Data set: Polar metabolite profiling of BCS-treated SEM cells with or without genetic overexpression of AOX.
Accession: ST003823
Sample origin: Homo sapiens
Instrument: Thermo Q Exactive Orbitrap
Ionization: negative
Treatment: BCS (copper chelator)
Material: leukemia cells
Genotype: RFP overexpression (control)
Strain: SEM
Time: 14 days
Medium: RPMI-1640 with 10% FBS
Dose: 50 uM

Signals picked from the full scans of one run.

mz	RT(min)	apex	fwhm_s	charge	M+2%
262.919	18.20	5.6e4	4	-	-
306.922	18.22	1.4e5	38	-	-
162.970	18.22	1.4e5	13	-	-
898.709	18.22	1.3e5	7	-	-
226.018	18.22	6.6e4	9	-	-
789.741	18.25	1.1e5	6	-	-
417.862	18.25	7.4e4	13	-	-
266.929	18.27	1.5e5	21	-	-
372.894	18.27	1.4e5	34	-	-
384.875	18.27	9.3e4	5	-	-
139.023	18.27	8.0e4	10	-	-
122.931	18.27	7.8e4	9	-	-
295.042	18.27	5.7e4	6	-	-
262.907	18.29	5.6e4	13	-	-
200.957	18.30	1.1e5	18	-	-
180.958	18.30	6.2e4	14	-	-
172.958	18.32	2.1e5	27	-	-
246.930	18.32	8.5e4	4	-	-
587.798	18.32	7.6e4	6	-	-
439.862	18.32	5.7e4	6	-	-
673.769	18.35	1.3e5	9	1	-
799.731	18.35	1.1e5	9	-	-
228.839	18.35	6.4e4	4	-	-
461.837	18.35	5.7e4	8	-	-
408.855	18.37	3.6e5	8	-	-
620.785	18.37	1.5e5	7	1	-
562.800	18.37	2.6e5	10	-	-
693.765	18.37	1.7e5	9	-	-
746.746	18.37	1.6e5	7	-	-
726.750	18.37	1.5e5	9	-	-
640.782	18.37	1.4e5	6	-	-
779.734	18.37	1.4e5	7	-	-
946.670	18.37	1.4e5	9	-	-
832.713	18.37	1.1e5	8	-	-
852.715	18.37	1.0e5	7	-	-
567.801	18.37	8.6e4	8	1	-
522.805	18.39	4.2e5	9	1	-
355.873	18.39	3.3e5	8	-	-
375.869	18.39	2.3e5	9	1	-
840.705	18.40	2.4e5	9	-	-
734.737	18.40	2.2e5	9	-	-
668.764	18.40	8.1e4	12	-	-
787.721	18.40	7.4e4	6	-	-
628.773	18.42	3.0e5	9	1	9
681.756	18.42	7.4e4	6	1	-
456.834	18.42	7.2e5	9	-	-
326.909	18.42	1.1e5	12	-	-
856.679	18.42	1.0e5	8	-	-
648.768	18.42	9.7e4	5	1	-
807.717	18.42	8.8e4	6	-	-
284.898	18.42	8.7e4	10	-	-
93.019	18.42	8.6e4	51	-	-
575.788	18.42	7.2e4	6	-	-
432.873	18.42	6.5e4	10	-	-
156.943	18.42	6.2e4	17	-	-
603.772	18.42	5.7e4	6	-	-
383.856	18.42	5.6e4	6	-	-
644.747	18.44	1.4e5	6	-	-
286.916	18.44	1.2e5	11	-	-
392.881	18.44	6.9e4	9	-	-
689.743	18.44	6.5e4	5	1	-
656.755	18.44	5.7e4	5	1	-
116.928	18.45	4.4e5	19	-	-
538.779	18.45	2.3e5	8	-	-
578.774	18.45	1.2e5	7	-	-
363.860	18.45	1.1e5	6	-	-
750.713	18.45	9.9e4	8	-	-
288.895	18.45	7.8e4	9	-	-
636.759	18.45	6.9e4	5	-	-
664.743	18.45	6.2e4	5	-	-
583.776	18.45	5.8e4	6	-	-
117.929	18.45	5.6e4	12	-	-
424.829	18.47	1.1e5	6	-	-
432.816	18.47	6.5e5	8	1	12
472.808	18.47	3.6e5	8	1	13
246.904	18.47	2.5e5	11	-	-
180.932	18.47	1.1e5	14	-	-
245.909	18.47	1.1e5	8	-	-
220.944	18.47	1.0e5	12	-	-
660.720	18.47	9.6e4	5	-	-
766.688	18.47	9.0e4	6	-	-
272.900	18.47	5.5e4	11	-	-
326.852	18.50	1.2e6	9	1	13
366.844	18.50	7.2e5	8	1	14
488.782	18.50	2.5e5	7	-	-
140.940	18.50	1.9e5	21	-	-
200.942	18.50	1.6e5	17	-	-
554.755	18.50	1.5e5	6	-	-
161.957	18.50	1.3e5	15	-	-
594.747	18.50	8.7e4	8	-	-
440.803	18.50	6.5e4	11	-	-
782.661	18.50	6.2e4	6	-	-
448.790	18.52	3.9e5	8	1	23
610.723	18.52	7.5e4	6	-	-
570.729	18.53	1.6e5	7	-	-
156.952	18.53	1.5e5	15	-	-
180.952	18.53	9.4e4	17	-	-
676.697	18.53	8.5e4	5	-	-
304.869	18.53	7.7e4	14	-	-
504.755	18.55	1.8e5	9	-	-
